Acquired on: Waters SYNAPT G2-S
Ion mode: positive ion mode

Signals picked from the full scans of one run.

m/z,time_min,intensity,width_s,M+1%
179.117,12.79,4.2e2,141,-
329.194,12.79,4.0e2,43,-
153.066,12.79,3.1e2,20,-
179.063,12.87,1.3e3,194,-
158.096,12.87,1.1e3,226,-
595.945,12.87,8.1e2,15,-
354.283,12.87,8.0e2,223,-
571.316,12.87,7.8e2,25,62
605.294,12.87,7.0e2,20,98
585.991,12.87,6.8e2,20,84
303.102,12.87,6.6e2,20,-
274.169,12.87,6.4e2,78,-
565.990,12.87,6.2e2,20,99
536.641,12.87,6.1e2,28,-
382.313,12.87,5.8e2,45,-
610.952,12.87,5.6e2,20,-
177.113,12.87,5.4e2,65,-
350.251,12.87,5.1e2,60,-
457.347,12.87,4.9e2,41,-
153.113,12.87,3.9e2,198,-
135.092,12.87,3.7e2,125,-
190.133,12.87,3.7e2,108,-
844.434,12.87,3.7e2,20,-
172.112,12.87,3.6e2,28,-
338.106,12.87,3.4e2,40,-
257.099,12.87,3.3e2,36,-
551.985,12.87,3.2e2,23,-
250.178,12.87,3.1e2,68,-
701.403,12.93,4.0e3,16,-
685.431,12.93,4.0e3,12,-
551.317,12.93,9.5e2,23,-
556.641,12.93,9.0e2,16,106
664.455,12.93,8.6e2,15,-
590.622,12.93,7.7e2,32,56
130.065,12.93,5.4e2,81,-
226.156,12.93,5.1e2,20,-
570.955,12.93,4.9e2,37,-
600.308,12.93,4.3e2,28,-
305.153,12.93,4.2e2,76,-
541.966,12.93,4.0e2,23,151
259.093,12.93,3.4e2,48,-
241.177,12.93,3.1e2,53,-
123.941,12.99,8.7e2,33,-
830.410,12.99,6.9e2,23,-
168.113,12.99,4.6e2,109,-
259.150,12.99,4.4e2,230,-
749.444,12.99,3.6e2,17,-
361.145,13.07,1.5e3,239,-
561.270,13.07,7.5e2,37,-
187.094,13.07,7.3e2,98,-
764.369,13.07,6.8e2,24,109
575.947,13.07,5.3e2,37,104
313.161,13.07,5.1e2,45,-
304.298,13.07,5.0e2,60,-
329.190,13.07,4.0e2,61,-
359.202,13.07,3.6e2,57,-
104.071,13.07,2.9e2,85,-
756.384,13.12,1.0e3,24,67
259.914,13.12,9.5e2,45,-
742.358,13.12,9.5e2,24,94
786.386,13.12,8.9e2,20,70
734.368,13.12,8.9e2,20,-
800.408,13.12,8.5e2,25,-
778.395,13.12,7.9e2,32,65
452.833,13.12,6.6e2,45,-
720.343,13.12,6.5e2,25,100
713.402,13.12,6.2e2,25,55
683.400,13.12,6.1e2,13,-
139.914,13.12,6.0e2,53,-
808.398,13.12,5.5e2,28,77
533.219,13.12,5.4e2,37,-
285.130,13.12,5.4e2,21,-
521.965,13.12,4.7e2,32,-
136.087,13.12,4.6e2,105,-
735.410,13.12,4.4e2,25,-
102.128,13.20,2.8e3,17,-
483.176,13.20,2.0e3,17,-
232.896,13.20,1.8e3,88,-
257.135,13.20,1.6e3,234,-
248.869,13.20,1.3e3,41,-
368.869,13.20,1.3e3,37,-
234.893,13.20,1.0e3,28,-
410.847,13.20,9.0e2,25,-
712.361,13.20,8.7e2,21,57
698.331,13.20,8.2e2,29,-
690.345,13.20,8.2e2,21,-
834.739,13.20,8.0e2,17,-
452.829,13.20,7.2e2,40,-
178.122,13.20,6.7e2,50,-
384.843,13.20,6.5e2,45,-
639.377,13.20,6.3e2,24,-
661.391,13.20,5.5e2,25,-
250.866,13.20,5.4e2,105,-
252.876,13.20,4.7e2,50,-
354.894,13.20,4.7e2,17,-
218.918,13.20,4.6e2,40,-
114.893,13.20,4.5e2,68,-
249.048,13.20,4.4e2,125,-
747.549,13.20,3.1e2,28,-
158.964,13.26,5.3e3,28,-
258.898,13.26,4.4e3,17,-
103.956,13.26,4.3e3,100,-
394.872,13.26,3.4e3,17,-
128.143,13.26,3.3e3,17,-
718.832,13.26,3.2e3,13,-
462.857,13.26,3.2e3,17,-
467.202,13.26,3.1e3,17,27
106.951,13.26,3.1e3,21,-
650.845,13.26,2.8e3,13,-
122.925,13.26,2.8e3,21,-
582.858,13.26,2.7e3,13,-
514.871,13.26,2.6e3,13,-
194.117,13.26,2.5e3,20,-
174.937,13.26,2.4e3,17,-
144.982,13.26,2.3e3,77,-
734.805,13.26,2.2e3,13,-
702.858,13.26,2.2e3,25,-
566.884,13.26,2.2e3,13,-
802.790,13.26,2.0e3,13,-
498.898,13.26,2.0e3,13,-
105.954,13.26,1.9e3,96,-
310.912,13.26,1.9e3,17,-
213.109,13.26,1.9e3,209,-
598.832,13.26,1.8e3,13,-
436.856,13.26,1.6e3,21,-
420.882,13.26,1.5e3,17,-
216.922,13.26,1.4e3,73,-
530.846,13.26,1.3e3,17,-
750.779,13.26,1.2e3,13,-
274.872,13.26,1.2e3,21,-
326.884,13.26,1.2e3,17,-
294.938,13.26,1.1e3,17,-
640.818,13.26,1.1e3,13,-
478.832,13.26,1.1e3,17,-
146.980,13.26,1.1e3,28,-
463.874,13.26,9.4e2,17,-
290.073,13.26,8.7e2,40,-
792.765,13.26,8.5e2,17,-
244.923,13.26,8.4e2,17,-
231.120,13.26,7.7e2,53,-
572.830,13.26,7.7e2,21,-
190.912,13.26,7.2e2,21,-
112.896,13.26,7.1e2,89,-
395.888,13.26,6.9e2,17,-
379.912,13.26,6.7e2,28,-
656.790,13.26,6.6e2,28,-
676.318,13.26,6.2e2,21,-
501.371,13.26,6.0e2,17,-
260.897,13.26,5.8e2,78,-
107.967,13.26,5.3e2,48,-
103.076,13.26,4.4e2,198,-
124.923,13.26,3.8e2,141,-
426.826,13.26,3.7e2,20,-
400.816,13.26,3.3e2,29,-
165.113,13.34,4.8e3,12,-
189.113,13.34,3.0e3,15,-
371.160,13.34,1.0e3,20,-
184.884,13.46,2.7e3,12,-
156.890,13.46,2.1e3,16,-
108.962,13.46,2.0e3,20,-
109.969,13.46,1.9e3,16,-
197.916,13.46,1.8e3,16,-
122.964,13.46,1.3e3,20,-
241.881,13.46,1.3e3,12,-
133.063,13.46,1.2e3,20,-
109.960,13.46,4.6e2,24,-
177.957,13.46,3.0e2,24,-
213.888,13.54,1.1e3,13,-
185.884,13.54,6.5e2,16,-
113.940,13.54,4.9e2,44,-
127.978,13.60,4.4e2,55,-
112.979,13.60,3.2e2,36,-
141.958,13.68,3.9e3,44,-
111.968,13.68,1.1e3,41,-
116.975,13.68,9.5e2,32,-
114.964,13.68,6.7e2,24,-
138.964,13.68,5.3e2,59,-
160.964,13.68,5.2e2,44,-
115.979,13.68,4.6e2,31,-
280.866,13.68,3.5e2,55,-
246.858,13.68,1.8e2,41,-
172.976,13.73,1.5e3,40,-
217.859,13.73,6.3e2,36,-
151.948,13.73,5.9e2,28,-
258.883,13.73,5.5e2,36,-
100.933,13.73,3.6e2,44,-
138.958,13.73,3.4e2,40,-
196.911,13.81,1.5e3,40,-
219.929,13.81,8.3e2,47,-
145.929,13.81,4.7e2,44,-
240.390,13.81,4.3e2,36,-
375.849,13.81,4.0e2,47,-
216.933,13.81,3.5e2,47,-
231.911,13.81,3.4e2,31,-
187.405,13.81,3.1e2,24,-
183.915,13.81,2.9e2,47,-
132.903,13.81,1.7e2,39,-
114.971,13.87,2.4e3,36,-
142.966,13.87,2.0e3,47,-
262.856,13.87,1.8e3,43,-
411.756,13.87,1.2e3,47,29
275.887,13.87,1.2e3,39,-
218.865,13.87,6.0e2,24,-
322.888,13.87,5.4e2,55,-
392.813,13.87,5.4e2,47,-
196.410,13.87,5.3e2,43,-
308.863,13.87,4.2e2,43,-
136.462,13.87,4.2e2,23,-
178.909,13.87,4.1e2,60,-
295.836,13.87,3.9e2,47,-
226.394,13.87,3.7e2,32,-
229.152,13.87,3.6e2,28,-
157.962,13.87,3.6e2,43,-
260.890,13.87,3.4e2,51,-
210.407,13.87,3.2e2,39,-
162.938,13.87,3.0e2,28,-
211.928,13.87,2.9e2,52,-
238.938,13.87,2.8e2,36,-
260.861,13.87,2.6e2,67,-
233.914,13.87,2.1e2,32,-
196.885,13.87,2.0e2,31,-
275.874,13.87,2.0e2,34,-
131.951,13.92,1.4e3,40,-
234.862,13.92,1.3e3,39,-
188.937,13.92,1.0e3,59,-
172.861,13.92,8.4e2,28,-
135.992,13.92,8.0e2,44,-
303.882,13.92,7.1e2,43,-
263.868,13.92,5.7e2,47,-
165.922,13.92,5.2e2,20,-
149.927,13.92,4.9e2,36,-
261.918,13.92,3.4e2,28,-
258.865,13.92,3.3e2,28,-
171.420,13.92,3.3e2,15,-
408.852,13.92,3.0e2,55,-
277.879,13.92,2.9e2,28,-
101.986,13.92,2.4e2,39,-
226.908,13.92,2.3e2,55,-
153.917,13.92,2.2e2,39,-
368.827,13.92,2.0e2,32,-
411.753,14.00,9.5e2,44,37
348.885,14.00,6.4e2,32,-
273.886,14.00,3.7e2,36,-
453.782,14.00,3.7e2,28,-
293.852,14.00,3.4e2,47,-
409.759,14.00,3.4e2,15,-
264.934,14.00,3.3e2,36,-
174.936,14.00,3.2e2,31,-
408.786,14.00,2.9e2,28,-
233.877,14.00,2.6e2,15,-
131.972,14.00,2.3e2,24,-
228.383,14.00,2.0e2,34,-
114.935,14.00,1.9e2,20,-
212.395,14.00,1.4e2,24,-
192.921,14.06,9.3e2,60,-
291.864,14.06,4.0e2,32,-
190.952,14.06,3.8e2,47,-
183.931,14.06,2.6e2,31,-
373.812,14.06,2.3e2,31,-
263.908,14.06,1.9e2,23,-
130.943,14.06,1.5e2,44,-
367.825,14.14,8.2e2,67,-
219.897,14.14,5.7e2,52,-
414.267,14.14,4.9e2,68,-
130.978,14.14,3.6e2,28,-
325.864,14.14,3.1e2,36,-
387.834,14.14,2.7e2,31,-
156.965,14.14,2.6e2,51,-
345.817,14.14,2.4e2,32,-
325.871,14.14,2.2e2,52,-
169.914,14.14,2.2e2,36,-
425.784,14.19,3.9e2,31,-
303.071,14.19,3.1e2,72,-
114.957,14.19,2.3e2,31,-
305.861,14.19,2.2e2,39,-
269.878,14.19,1.9e2,32,-
174.939,14.27,3.3e2,32,-
453.775,14.27,3.1e2,23,-
242.890,14.27,2.7e2,36,-
201.925,14.27,2.6e2,24,-
284.923,14.27,2.4e2,47,-
404.837,14.27,1.7e2,23,-
193.939,14.33,4.3e2,32,-
194.925,14.33,4.2e2,20,-
258.896,14.33,3.5e2,32,-
248.957,14.33,2.7e2,39,-
308.858,14.33,2.3e2,34,-
521.703,14.33,1.5e2,31,-
489.732,14.38,2.9e2,43,-
399.796,14.38,2.9e2,39,-
227.947,14.46,2.7e2,52,-
368.834,14.46,2.5e2,31,-
295.833,14.46,2.4e2,36,-
197.899,14.52,2.8e2,47,-
327.908,14.52,2.6e2,47,-
412.792,14.52,1.2e2,31,-
270.895,14.60,3.1e2,31,-
248.906,14.60,1.7e2,28,-
183.923,14.65,2.9e2,36,-
